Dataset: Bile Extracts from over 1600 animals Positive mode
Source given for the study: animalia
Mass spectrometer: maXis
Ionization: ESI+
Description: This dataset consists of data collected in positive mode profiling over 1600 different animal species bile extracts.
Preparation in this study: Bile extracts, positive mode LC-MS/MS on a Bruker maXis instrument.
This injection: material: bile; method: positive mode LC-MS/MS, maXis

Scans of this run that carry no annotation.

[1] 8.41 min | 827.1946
LARGE (above 50% of base peak): 827.195 | MEDIUM (15-50%): 184.071 | SMALL (below 15%): 98.975; 140.063; 167.052; 184.024; 207.993; 223.050; 224.073; 225.036; 227.044; 300.060; 355.061; 356.031; 356.067; 360.028; 361.033; 371.105; 372.101; 416.037; 417.033; 418.043; 418.962; 418.993; 419.996; 420.989; 427.308; 491.061; 634.140; 693.101; 694.141; 710.149; 771.113; 824.138; 825.101; 825.236

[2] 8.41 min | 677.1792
LARGE (above 50% of base peak): 675.213; 677.181 | MEDIUM (15-50%): 184.070 | SMALL (below 15%): 185.074; 200.947; 300.061; 301.063; 357.061; 675.065

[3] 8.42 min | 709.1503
LARGE (above 50% of base peak): 709.150 | SMALL (below 15%): 149.041; 167.051; 168.055; 184.071; 221.086; 225.048; 239.091; 241.096; 242.090; 299.069; 300.058; 301.063; 359.022; 361.020; 418.999; 419.989; 421.001; 421.360; 462.871; 477.003; 478.010; 478.942; 480.964; 481.950; 494.009; 495.015; 528.476; 566.072; 611.031; 619.089; 620.098; 706.141; 706.481; 707.130; 707.172

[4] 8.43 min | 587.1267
LARGE (above 50% of base peak): 587.125 | SMALL (below 15%): 135.003; 170.018; 185.124; 225.054; 227.123; 229.203; 264.130; 336.259; 399.360; 416.021; 420.979; 421.997; 422.990; 441.234; 491.038; 528.459; 585.114; 585.164; 585.216; 585.377

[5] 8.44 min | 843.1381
LARGE (above 50% of base peak): 841.172; 843.151 | SMALL (below 15%): 167.045; 184.069; 223.063; 264.268; 299.066; 420.987; 485.109; 840.922; 840.971

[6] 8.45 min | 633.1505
LARGE (above 50% of base peak): 633.153 | MEDIUM (15-50%): 631.189 | SMALL (below 15%): 167.055; 184.072; 223.065; 224.067; 225.039; 225.059; 226.039; 226.954; 285.008; 285.994; 286.019; 287.004; 299.066; 300.060; 301.061; 303.058; 305.011; 355.074; 356.063; 357.064; 358.075; 359.027; 359.068; 360.029; 361.029; 362.021; 375.081

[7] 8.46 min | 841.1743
LARGE (above 50% of base peak): 841.173 | SMALL (below 15%): 149.039; 167.055; 184.068; 223.060; 225.041; 239.084; 241.091; 299.058; 355.069; 356.063; 357.051; 359.020; 360.034; 372.113; 415.013; 415.037; 416.044; 417.040; 418.035; 418.997; 420.000; 420.970; 432.071; 475.002; 485.119; 486.092; 489.055; 490.046; 563.083; 594.926; 601.113; 602.110; 778.608; 839.170; 839.268

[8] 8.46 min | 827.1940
LARGE (above 50% of base peak): 827.194 | MEDIUM (15-50%): 184.069 | SMALL (below 15%): 119.069; 140.064; 185.069; 223.057; 224.066; 225.046; 240.096; 299.047; 301.026; 356.063; 357.073; 359.031; 360.034; 415.050; 417.036; 418.999; 419.994; 420.998; 489.057; 491.038; 493.042; 551.024; 685.006; 693.072; 693.145; 694.130; 767.115; 768.148; 768.190; 769.153; 824.173; 824.538; 825.159; 825.215

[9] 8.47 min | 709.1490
LARGE (above 50% of base peak): 709.150 | SMALL (below 15%): 112.120; 152.131; 167.053; 184.069; 217.107; 225.039; 239.090; 241.091; 277.188; 299.049; 301.065; 360.037; 361.027; 369.351; 420.988; 456.224; 460.961; 462.941; 475.978; 476.969; 477.002; 478.020; 480.968; 495.022; 529.440; 565.068; 571.473; 619.094; 620.081; 652.487; 691.171; 706.103; 706.157; 707.163; 707.428

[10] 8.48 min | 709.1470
LARGE (above 50% of base peak): 709.150 | MEDIUM (15-50%): 707.167 | SMALL (below 15%): 101.067; 149.041; 167.052; 168.056; 184.069; 225.043; 239.095; 240.099; 282.057; 285.000; 299.054; 305.218; 357.072; 359.000; 359.031; 360.021; 379.255; 418.984; 420.962; 462.946; 476.003; 476.998; 478.975; 480.971; 494.978; 528.447; 534.942; 608.987; 652.440; 706.151; 707.046

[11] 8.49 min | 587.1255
LARGE (above 50% of base peak): 587.123 | SMALL (below 15%): 167.052; 226.046; 233.199; 283.037; 286.979; 302.056; 325.164; 358.002; 383.290; 384.267; 402.973; 403.963; 414.965; 420.992; 457.311; 482.919; 491.028; 545.004; 545.079; 546.078; 547.091; 553.470; 584.455; 585.167; 585.205; 585.472

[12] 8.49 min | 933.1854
LARGE (above 50% of base peak): 933.184 | SMALL (below 15%): 118.065; 167.048; 223.057; 239.091; 299.053; 300.055; 301.056; 355.041; 355.073; 356.079; 357.069; 359.031; 360.021; 361.013; 371.099; 373.079; 415.032; 416.033; 417.012; 418.988; 419.981; 420.989; 431.073; 487.212; 489.052; 490.049; 491.021; 491.059; 492.051; 493.021; 565.075; 709.150; 931.013; 931.079; 931.225

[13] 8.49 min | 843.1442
LARGE (above 50% of base peak): 841.170; 843.144 | MEDIUM (15-50%): 707.169 | SMALL (below 15%): 167.051; 184.071; 224.068; 225.040; 239.091; 299.048; 300.069; 357.067; 634.163; 707.014; 708.172; 709.169; 710.146; 710.169; 840.200; 840.258; 840.310; 841.315

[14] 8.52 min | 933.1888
LARGE (above 50% of base peak): 933.185 | MEDIUM (15-50%): 707.166; 708.164; 931.225 | SMALL (below 15%): 101.056; 118.062; 167.051; 184.073; 285.005; 286.029; 299.063; 305.977; 359.037; 455.058; 467.097; 468.105; 541.118; 708.016; 708.066; 709.175; 710.172; 711.124; 729.114; 729.158; 730.134; 751.118; 751.158; 752.082; 752.129; 752.563; 753.099; 767.159; 930.155; 930.646; 931.024; 931.616

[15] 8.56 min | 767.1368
LARGE (above 50% of base peak): 767.137 | MEDIUM (15-50%): 707.168 | SMALL (below 15%): 100.073; 164.012; 167.052; 168.051; 169.048; 184.069; 185.073; 221.087; 223.057; 225.041; 239.082; 241.092; 285.010; 299.061; 344.971; 355.068; 356.070; 361.028; 415.040; 417.012; 418.995; 419.997; 420.989; 477.006; 535.869; 535.977; 536.959; 552.971; 706.990; 708.174; 709.163; 710.167; 711.164; 765.165

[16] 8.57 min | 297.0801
LARGE (above 50% of base peak): 283.028 | MEDIUM (15-50%): 225.044; 266.995; 281.055; 284.030; 285.021 | SMALL (below 15%): 150.152; 158.954; 184.887; 207.017; 226.043; 227.034; 228.043; 229.004; 245.038; 247.015; 248.978; 253.155; 264.964; 265.013; 266.006; 267.999; 268.996; 282.052; 283.984; 285.994

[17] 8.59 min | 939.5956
LARGE (above 50% of base peak): 939.595 | SMALL (below 15%): 239.096; 240.092; 299.060; 416.174; 418.980; 471.239; 493.049; 527.302; 528.314; 661.413; 662.427; 708.170; 709.184; 710.183; 769.119; 935.010; 935.178; 935.977; 936.030; 936.176; 937.178; 937.543

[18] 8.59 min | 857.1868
LARGE (above 50% of base peak): 857.189 | SMALL (below 15%): 184.072; 223.064; 224.060; 225.045; 227.040; 281.055; 285.012; 299.060; 300.057; 301.052; 355.066; 356.066; 357.066; 358.070; 359.029; 360.023; 361.023; 362.028; 371.098; 372.108; 373.079; 415.161; 429.092; 430.089; 431.082; 464.276; 465.284; 471.232; 527.298; 563.232; 707.167; 708.157; 775.105; 855.161; 855.207

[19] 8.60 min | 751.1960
LARGE (above 50% of base peak): 751.195 | SMALL (below 15%): 167.052; 168.053; 184.072; 223.061; 224.061; 225.043; 226.046; 239.092; 285.008; 299.060; 300.057; 301.060; 303.021; 355.072; 356.070; 357.067; 358.066; 359.025; 360.023; 373.075; 373.097; 375.086; 418.997; 420.992; 429.074; 430.088; 431.082; 479.968; 534.985; 535.964; 536.958; 537.966; 554.977; 610.996; 749.210

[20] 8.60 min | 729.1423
LARGE (above 50% of base peak): 167.052; 239.092; 299.060; 418.993; 467.103 | MEDIUM (15-50%): 149.041; 169.050; 184.065; 225.038; 240.091; 285.018; 300.056; 359.034; 415.033; 420.000; 421.001; 468.105; 469.093; 478.954; 534.968; 535.968; 536.970; 541.110; 542.113; 543.122; 552.969 | SMALL (below 15%): 223.059; 301.059; 344.991; 355.073; 356.072; 360.042; 468.064; 493.007; 541.069; 553.977

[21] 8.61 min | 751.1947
LARGE (above 50% of base peak): 751.194 | SMALL (below 15%): 149.040; 167.050; 168.055; 184.071; 223.060; 224.068; 225.014; 225.041; 226.038; 239.093; 285.005; 285.034; 299.057; 300.057; 301.057; 355.068; 356.069; 356.997; 357.064; 358.066; 359.032; 359.061; 360.028; 361.025; 372.098; 373.094; 374.082; 375.088; 429.092; 430.092; 431.087; 534.964; 535.969; 749.195; 749.240

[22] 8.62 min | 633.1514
LARGE (above 50% of base peak): 633.150 | SMALL (below 15%): 104.107; 147.114; 158.973; 161.132; 218.062; 223.061; 224.053; 225.024; 225.051; 226.041; 228.101; 239.093; 241.091; 263.126; 285.005; 286.006; 299.063; 300.069; 301.055; 302.044; 323.224; 341.003; 355.066; 356.077; 357.072; 358.066; 361.296; 373.093; 407.208; 463.379; 572.382; 631.148; 631.326; 631.454

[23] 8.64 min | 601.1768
LARGE (above 50% of base peak): 601.177 | SMALL (below 15%): 149.038; 167.052; 168.052; 169.049; 223.062; 224.061; 225.043; 226.039; 227.037; 239.088; 281.050; 282.050; 283.044; 285.012; 286.008; 287.004; 299.060; 300.060; 301.057; 302.059; 303.054; 344.977; 345.975; 346.972; 347.965; 355.068; 356.072; 357.064; 358.064; 359.029; 360.029; 361.025; 362.030; 417.034; 418.030

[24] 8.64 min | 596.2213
LARGE (above 50% of base peak): 299.060 | MEDIUM (15-50%): 167.052; 223.061; 225.040; 300.059; 355.068 | SMALL (below 15%): 149.041; 168.053; 224.062; 226.040; 227.034; 239.092; 266.999; 281.048; 282.050; 283.029; 285.007; 286.007; 297.081; 301.057; 302.059; 303.018; 326.966; 344.975; 345.974; 346.974; 356.068; 357.066; 359.026; 360.026; 361.027; 371.098; 415.035; 416.034; 417.033

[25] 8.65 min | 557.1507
LARGE (above 50% of base peak): 557.151 | SMALL (below 15%): 167.055; 223.061; 224.033; 224.062; 225.041; 226.055; 227.045; 228.038; 239.095; 241.073; 266.999; 268.980; 283.029; 285.008; 286.005; 286.981; 287.002; 299.060; 300.063; 301.054; 302.056; 303.020; 355.055; 356.063; 357.068; 358.071; 359.040; 361.028; 362.032; 376.068; 555.139

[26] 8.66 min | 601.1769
LARGE (above 50% of base peak): 601.177 | SMALL (below 15%): 149.042; 167.052; 168.051; 169.051; 223.061; 224.062; 225.043; 226.042; 227.037; 239.091; 240.096; 241.089; 281.053; 283.040; 285.012; 286.008; 287.007; 299.059; 300.061; 301.058; 302.060; 303.052; 305.017; 344.979; 345.975; 346.970; 347.969; 356.070; 357.066; 358.066; 360.027; 361.030; 362.030; 417.032; 418.036

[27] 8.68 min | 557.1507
LARGE (above 50% of base peak): 557.147 | SMALL (below 15%): 167.051; 184.885; 221.080; 223.060; 225.043; 226.027; 226.988; 227.041; 228.034; 239.071; 241.075; 268.994; 285.014; 286.996; 288.004; 299.061; 300.063; 301.052; 302.056; 303.021; 303.054; 355.069; 356.057; 357.070; 359.035; 359.064; 360.024; 361.024; 469.361; 539.322; 554.550; 554.590; 555.158; 555.431; 555.559

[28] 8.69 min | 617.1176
LARGE (above 50% of base peak): 617.117 | SMALL (below 15%): 223.062; 224.064; 225.045; 226.046; 227.036; 281.040; 299.061; 300.059; 301.053; 302.061; 355.064; 356.068; 357.066; 358.067; 615.159

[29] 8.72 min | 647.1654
LARGE (above 50% of base peak): 647.165 | SMALL (below 15%): 167.054; 223.064; 224.059; 225.043; 226.043; 227.040; 237.077; 238.078; 239.076; 240.075; 267.000; 283.052; 285.011; 286.009; 287.006; 299.059; 300.060; 301.060; 302.054; 303.021; 305.018; 355.065; 356.067; 357.068; 358.065; 359.027; 359.065; 360.029; 361.019; 362.018; 373.087; 374.093; 375.074; 431.091; 645.205

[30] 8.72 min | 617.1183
LARGE (above 50% of base peak): 617.117 | SMALL (below 15%): 223.061; 224.060; 225.044; 226.042; 227.038; 281.051; 283.033; 284.998; 286.016; 287.008; 298.081; 299.060; 300.057; 301.055; 302.058; 355.069; 356.068; 357.064; 358.067; 359.068; 615.150
